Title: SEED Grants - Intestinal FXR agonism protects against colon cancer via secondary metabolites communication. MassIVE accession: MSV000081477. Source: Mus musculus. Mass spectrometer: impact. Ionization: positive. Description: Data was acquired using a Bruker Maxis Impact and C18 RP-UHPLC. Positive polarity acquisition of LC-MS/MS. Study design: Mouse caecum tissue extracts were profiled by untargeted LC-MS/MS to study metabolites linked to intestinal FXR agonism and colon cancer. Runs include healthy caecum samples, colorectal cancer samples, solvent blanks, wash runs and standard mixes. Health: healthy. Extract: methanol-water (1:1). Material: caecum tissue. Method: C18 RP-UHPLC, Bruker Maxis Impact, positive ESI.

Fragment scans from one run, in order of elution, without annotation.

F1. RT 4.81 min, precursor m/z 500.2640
peak_mz | rel_int
:-: | :-:
196.1115 | 4
197.1180 | 13
198.1216 | 2
210.1274 | 8
211.0978 | 8
211.1336 | 100
212.1009 | 1
212.1370 | 16
500.2645 | 6

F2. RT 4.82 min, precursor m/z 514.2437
peak_mz | rel_int
:-: | :-:
182.0961 | 2
183.1025 | 20
184.0868 | 6
224.1069 | 9
225.1131 | 100
226.1165 | 14
227.1201 | 1

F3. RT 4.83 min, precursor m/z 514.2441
peak_mz | rel_int
:-: | :-:
182.0960 | 3
183.1021 | 22
184.0871 | 6
224.1067 | 8
225.1129 | 100
226.1161 | 14
227.1188 | 1

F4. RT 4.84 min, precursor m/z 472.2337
peak_mz | rel_int
:-: | :-:
182.0953 | 11
183.1020 | 100
184.1062 | 13
431.2797 | 1

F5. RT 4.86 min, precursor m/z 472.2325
peak_mz | rel_int
:-: | :-:
109.0654 | 4
140.0683 | 2
181.0866 | 1
182.0969 | 12
183.1028 | 100
184.1055 | 15
197.1165 | 2
199.0977 | 14
225.1185 | 2
431.2733 | 2

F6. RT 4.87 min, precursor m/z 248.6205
peak_mz | rel_int
:-: | :-:
161.0684 | 5
181.0861 | 6
184.1107 | 5
196.1119 | 15
197.1183 | 100
198.1186 | 12
209.1199 | 4
211.1362 | 12
212.1263 | 5
214.1202 | 7

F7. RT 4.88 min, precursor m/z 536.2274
peak_mz | rel_int
:-: | :-:
183.1051 | 17
197.1173 | 52
198.1189 | 10
225.1140 | 23
226.1158 | 17
229.0887 | 12
263.0593 | 22
465.2539 | 15
534.3235 | 13
536.2266 | 100

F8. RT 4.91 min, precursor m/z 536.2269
peak_mz | rel_int
:-: | :-:
183.1013 | 24
197.1174 | 21
211.1392 | 6
235.1318 | 10
245.0516 | 7
262.0541 | 14
263.0594 | 100
264.0625 | 24
534.3198 | 47
536.2297 | 12

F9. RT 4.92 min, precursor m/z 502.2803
peak_mz | rel_int
:-: | :-:
179.0928 | 3
196.1117 | 13
197.1180 | 100
198.1219 | 15
210.1269 | 8
211.1336 | 99
212.1371 | 18
213.1417 | 2
487.2588 | 3
502.2810 | 69

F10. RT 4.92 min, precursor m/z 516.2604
peak_mz | rel_int
:-: | :-:
179.0924 | 4
182.0960 | 3
183.1030 | 25
184.0860 | 7
197.1186 | 5
211.1314 | 2
224.1070 | 9
225.1128 | 100
226.1165 | 14
227.1205 | 2

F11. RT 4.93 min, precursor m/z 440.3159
peak_mz | rel_int
:-: | :-:
95.0503 | 11
150.0961 | 12
182.0934 | 7
183.0995 | 27
184.1171 | 8
197.1175 | 15
225.1169 | 8
319.0299 | 10
380.6871 | 8
440.3161 | 100

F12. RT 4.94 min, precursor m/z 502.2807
peak_mz | rel_int
:-: | :-:
183.1035 | 4
196.1117 | 19
197.1183 | 100
198.1218 | 14
210.1263 | 8
211.0971 | 35
211.1336 | 86
212.1005 | 7
212.1377 | 13
502.2799 | 49
